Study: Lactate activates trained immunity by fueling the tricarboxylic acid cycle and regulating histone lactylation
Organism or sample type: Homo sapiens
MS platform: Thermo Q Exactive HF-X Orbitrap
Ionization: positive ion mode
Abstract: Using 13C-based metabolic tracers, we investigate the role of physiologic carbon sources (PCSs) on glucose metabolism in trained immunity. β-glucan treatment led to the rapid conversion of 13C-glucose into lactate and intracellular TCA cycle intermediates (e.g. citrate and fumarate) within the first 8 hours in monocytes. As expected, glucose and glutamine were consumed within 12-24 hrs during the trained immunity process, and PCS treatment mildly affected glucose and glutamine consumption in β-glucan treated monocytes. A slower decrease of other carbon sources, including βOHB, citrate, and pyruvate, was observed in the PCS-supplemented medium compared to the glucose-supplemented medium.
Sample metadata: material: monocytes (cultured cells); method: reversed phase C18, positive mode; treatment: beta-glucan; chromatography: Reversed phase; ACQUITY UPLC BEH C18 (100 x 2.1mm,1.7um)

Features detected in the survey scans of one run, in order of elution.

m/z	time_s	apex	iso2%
950.2892	273	4.2e4	-
827.7544	273	3.5e4	-
727.3324	273	2.6e4	-
770.8994	273	1.6e4	-
678.7789	273	1.1e4	-
850.5962	273	6.6e3	-
770.7321	273	1.8e4	-
771.2336	273	8.2e3	-
717.6129	273	6.9e3	-
792.0755	274	6.4e4	-
950.6900	274	2.7e4	-
679.0655	274	2.6e4	-
850.2619	274	1.2e4	-
660.9153	274	1.0e4	-
644.9927	274	8.7e3	-
828.4226	274	8.2e4	-
828.9236	274	1.6e4	-
709.7904	275	2.8e4	-
679.2087	275	2.4e4	-
770.5652	275	1.8e4	-
994.5076	275	9.6e3	-
994.1062	275	2.2e4	-
679.4951	275	1.2e4	-
828.2554	276	1.1e5	-
993.5049	276	5.6e4	-
791.9084	276	5.4e4	-
950.0886	276	3.0e4	-
771.0664	276	1.2e4	-
745.3613	276	1.1e4	-
813.4172	276	1.0e4	-
695.6399	276	9.3e3	-
684.4278	276	6.3e3	-
925.2791	276	6.1e3	-
828.7565	276	2.8e4	-
792.7437	276	1.6e4	-
710.6496	276	6.4e3	-
849.7624	277	8.6e3	-
814.2500	277	7.3e3	-
891.3832	277	5.2e4	14
828.5895	277	5.0e4	-
